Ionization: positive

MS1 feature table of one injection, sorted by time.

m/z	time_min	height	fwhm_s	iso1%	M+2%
562.531	14.66	1.0e1	3	-	-
685.146	14.66	1.0e1	3	-	-
286.913	14.67	1.4e1	5	-	-
604.582	14.67	1.2e1	6	-	-
690.711	14.67	9.1e0	4	-	-
102.506	14.67	5.1e0	5	-	-
639.140	14.68	1.6e1	6	-	-
165.996	14.68	1.4e1	4	-	-
101.508	14.68	1.2e1	3	-	-
186.981	14.69	3.0e1	5	-	-
247.888	14.69	9.1e0	5	-	-
509.510	14.69	6.1e0	3	-	-
113.016	14.70	3.2e1	34	-	-
101.014	14.70	1.1e1	8	-	-
156.987	14.70	7.1e0	5	-	-
539.187	14.71	2.8e1	3	-	-
284.917	14.71	2.4e1	8	-	-
634.632	14.71	1.4e1	7	-	-
114.019	14.71	1.2e1	4	-	-
270.597	14.71	1.0e1	3	-	-
516.471	14.71	6.1e0	7	-	-
223.998	14.71	3.7e1	7	-	-
538.543	14.71	2.0e1	5	-	-
506.491	14.71	1.5e1	6	-	-
560.523	14.71	1.1e1	6	-	-
610.625	14.71	1.0e1	3	-	-
467.262	14.71	7.1e0	2	-	-
146.990	14.71	6.1e0	5	-	-
273.168	14.71	5.1e0	6	-	-
568.492	14.72	6.1e0	5	-	-
188.979	14.72	5.1e0	7	-	-
604.590	14.73	2.0e1	7	-	-
182.194	14.73	1.8e1	4	-	-
664.683	14.73	1.2e1	3	-	-
663.467	14.73	8.1e0	5	-	-
154.968	14.73	8.1e0	5	-	-
508.497	14.74	2.6e1	6	-	-
101.511	14.74	1.5e1	4	-	-
270.605	14.74	1.4e1	5	-	-
676.660	14.74	1.1e1	9	-	-
100.955	14.74	6.1e0	6	-	-
642.584	14.74	5.1e0	5	-	-
576.556	14.75	1.6e1	3	-	-
590.572	14.75	1.3e1	3	-	-
102.132	14.75	1.1e1	4	-	-
539.537	14.75	1.0e1	4	-	-
599.530	14.75	7.1e0	4	-	-
186.986	14.76	3.1e1	8	-	-
145.957	14.76	3.0e1	6	-	-
115.969	14.76	2.4e1	11	-	-
580.575	14.76	2.0e1	8	-	-
654.343	14.76	1.1e1	4	-	-
539.544	14.76	6.1e0	5	-	-
140.996	14.76	4.4e1	10	-	-
117.957	14.76	9.2e0	5	-	-
483.477	14.76	9.1e0	4	-	-
686.652	14.76	9.1e0	5	-	-
144.983	14.78	2.8e1	2	-	-
624.643	14.78	1.4e1	4	-	-
480.454	14.78	1.3e1	6	-	-
454.438	14.78	1.2e1	5	-	-
486.509	14.78	6.1e0	5	-	-
311.260	14.79	3.0e1	10	-	-
578.567	14.79	1.9e1	3	-	-
494.474	14.79	1.8e1	4	-	-
618.585	14.79	1.3e1	4	-	-
698.664	14.79	5.1e0	6	-	-
110.019	14.80	1.6e1	5	-	-
492.461	14.80	1.6e1	9	-	-
532.496	14.80	1.4e1	6	-	-
448.258	14.81	4.1e1	15	-	-
552.558	14.81	2.1e1	4	-	-
141.986	14.82	4.0e1	4	-	-
522.504	14.82	1.9e1	5	-	-
594.613	14.82	1.8e1	5	-	-
582.598	14.82	1.6e1	4	-	-
648.649	14.82	1.3e1	5	-	-
575.536	14.82	8.1e0	4	-	-
605.576	14.82	7.3e0	6	-	-
290.615	14.82	7.1e0	6	-	-
102.510	14.82	6.1e0	8	-	-
142.995	14.83	2.3e1	11	-	-
564.547	14.83	1.8e1	13	-	-
548.526	14.83	1.5e1	4	-	-
532.485	14.83	1.4e1	5	-	-
103.963	14.83	1.2e1	4	-	-
467.268	14.83	8.0e0	5	-	-
638.317	14.83	7.1e0	6	-	-
480.465	14.84	2.1e1	12	-	-
636.654	14.84	1.6e1	6	-	-
564.559	14.84	1.6e1	4	-	-
282.288	14.85	2.6e1	5	-	-
146.979	14.85	1.2e1	7	-	-
539.198	14.86	4.6e1	17	-	-
311.266	14.86	4.5e1	16	-	-
636.638	14.86	2.4e1	5	-	-
634.608	14.86	1.8e1	5	-	-
588.556	14.86	1.2e1	4	-	-
490.440	14.86	1.0e1	3	-	-
113.518	14.86	8.1e0	5	-	-
